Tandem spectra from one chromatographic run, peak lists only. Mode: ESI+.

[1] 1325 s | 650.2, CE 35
|| m/z (Th) || Int. ||
|| 202.3 || 15 ||
|| 219.1 || 22 ||
|| 359.1 || 13 ||
|| 474.2 || 79 ||
|| 515.4 || 9 ||
|| 523.1 || 48 ||
|| 561.2 || 86 ||
|| 575.2 || 8 ||
|| 606.1 || 9 ||
|| 614.4 || 16 ||
|| 624.9 || 8 ||
|| 631.8 || 7 ||
|| 632.8 || 43 ||
|| 634.0 || 100 ||

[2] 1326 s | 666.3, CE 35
|| m/z (Th) || Int. ||
|| 210.3 || 50 ||
|| 219.2 || 33 ||
|| 243.1 || 31 ||
|| 287.1 || 32 ||
|| 337.1 || 100 ||
|| 441.0 || 63 ||
|| 462.1 || 30 ||
|| 489.6 || 54 ||
|| 601.7 || 64 ||
|| 613.1 || 32 ||
|| 628.3 || 43 ||
|| 629.2 || 30 ||
|| 647.2 || 34 ||
|| 648.1 || 98 ||

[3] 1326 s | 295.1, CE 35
|| m/z (Th) || Int. ||
|| 94.2 || 7 ||
|| 104.1 || 4 ||
|| 146.2 || 6 ||
|| 158.1 || 3 ||
|| 174.1 || 38 ||
|| 191.4 || 1 ||
|| 192.1 || 3 ||
|| 202.0 || 17 ||
|| 233.1 || 14 ||
|| 259.2 || 1 ||
|| 277.0 || 100 ||

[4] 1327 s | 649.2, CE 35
|| m/z (Th) || Int. ||
|| 333.2 || 79 ||
|| 387.3 || 85 ||
|| 480.0 || 45 ||
|| 487.3 || 44 ||
|| 493.3 || 21 ||
|| 527.4 || 51 ||
|| 528.1 || 34 ||
|| 529.2 || 100 ||
|| 569.0 || 33 ||
|| 589.1 || 35 ||
|| 608.1 || 58 ||
|| 613.0 || 67 ||
|| 616.9 || 19 ||
|| 630.8 || 40 ||

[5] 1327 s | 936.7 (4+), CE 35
|| m/z (Th) || Int. ||
|| 897.5 || 50 ||
|| 900.4 || 49 ||
|| 908.5 || 49 ||
|| 1132.4 || 47 ||
|| 1161.6 || 69 ||
|| 1167.8 || 54 ||
|| 1175.0 || 59 ||
|| 1188.5 || 47 ||
|| 1197.5 || 53 ||
|| 1199.9 || 66 ||
|| 1200.8 || 100 ||
|| 1210.7 || 61 ||
|| 1211.7 || 47 ||
|| 1216.6 || 77 ||

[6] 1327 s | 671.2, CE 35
|| m/z (Th) || Int. ||
|| 332.2 || 5 ||
|| 347.0 || 100 ||
|| 389.2 || 5 ||
|| 441.1 || 1 ||
|| 451.2 || 15 ||
|| 495.2 || 94 ||
|| 509.2 || 3 ||
|| 554.3 || 2 ||
|| 592.9 || 2 ||
|| 596.3 || 2 ||
|| 621.6 || 2 ||
|| 627.2 || 3 ||
|| 649.0 || 2 ||
|| 652.3 || 1 ||

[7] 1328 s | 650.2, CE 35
|| m/z (Th) || Int. ||
|| 208.3 || 20 ||
|| 325.2 || 17 ||
|| 385.2 || 28 ||
|| 402.5 || 16 ||
|| 430.1 || 19 ||
|| 453.4 || 20 ||
|| 474.2 || 97 ||
|| 485.3 || 17 ||
|| 520.6 || 20 ||
|| 563.8 || 18 ||
|| 604.0 || 21 ||
|| 606.3 || 19 ||
|| 614.1 || 29 ||
|| 632.3 || 100 ||

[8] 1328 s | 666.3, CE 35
|| m/z (Th) || Int. ||
|| 210.2 || 48 ||
|| 275.9 || 17 ||
|| 339.0 || 51 ||
|| 418.0 || 31 ||
|| 433.9 || 17 ||
|| 435.6 || 27 ||
|| 464.1 || 22 ||
|| 511.2 || 18 ||
|| 519.2 || 27 ||
|| 580.0 || 42 ||
|| 604.3 || 27 ||
|| 620.1 || 31 ||
|| 637.1 || 32 ||
|| 648.3 || 100 ||

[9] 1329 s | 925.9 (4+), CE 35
|| m/z (Th) || Int. ||
|| 893.6 || 38 ||
|| 897.3 || 37 ||
|| 910.6 || 28 ||
|| 1086.6 || 30 ||
|| 1115.1 || 39 ||
|| 1122.1 || 27 ||
|| 1137.0 || 31 ||
|| 1153.2 || 30 ||
|| 1171.5 || 32 ||
|| 1185.5 || 58 ||
|| 1186.3 || 57 ||
|| 1196.7 || 100 ||
|| 1197.4 || 35 ||
|| 1202.5 || 41 ||

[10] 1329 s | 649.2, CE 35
|| m/z (Th) || Int. ||
|| 330.5 || 19 ||
|| 396.3 || 20 ||
|| 441.5 || 20 ||
|| 456.4 || 24 ||
|| 469.4 || 30 ||
|| 473.4 || 49 ||
|| 479.5 || 100 ||
|| 535.7 || 20 ||
|| 549.2 || 20 ||
|| 574.4 || 30 ||
|| 599.3 || 19 ||
|| 604.2 || 43 ||
|| 620.4 || 24 ||
|| 631.1 || 35 ||

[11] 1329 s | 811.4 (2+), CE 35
|| m/z (Th) || Int. ||
|| 666.1 || 26 ||
|| 680.1 || 86 ||
|| 681.0 || 18 ||
|| 722.3 || 10 ||
|| 723.0 || 18 ||
|| 736.2 || 59 ||
|| 737.0 || 100 ||
|| 788.1 || 19 ||
|| 793.7 || 9 ||
|| 1065.4 || 12 ||
|| 1164.4 || 25 ||
|| 1165.4 || 20 ||
|| 1221.5 || 11 ||
|| 1222.4 || 12 ||

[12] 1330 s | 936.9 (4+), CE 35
|| m/z (Th) || Int. ||
|| 900.6 || 57 ||
|| 902.8 || 45 ||
|| 911.9 || 42 ||
|| 919.0 || 39 ||
|| 1132.2 || 40 ||
|| 1164.9 || 40 ||
|| 1171.6 || 38 ||
|| 1184.4 || 45 ||
|| 1197.7 || 42 ||
|| 1199.7 || 83 ||
|| 1200.5 || 70 ||
|| 1205.1 || 40 ||
|| 1211.0 || 100 ||
|| 1216.8 || 63 ||

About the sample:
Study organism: Spinacia oleracea
Instrument: LTQ-FT (Thermo Fisher Scientific)
This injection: cultivar: Kurohaminstarland; organism: Spinacia oleracea; treatment: UV cut film; tissue: leaf
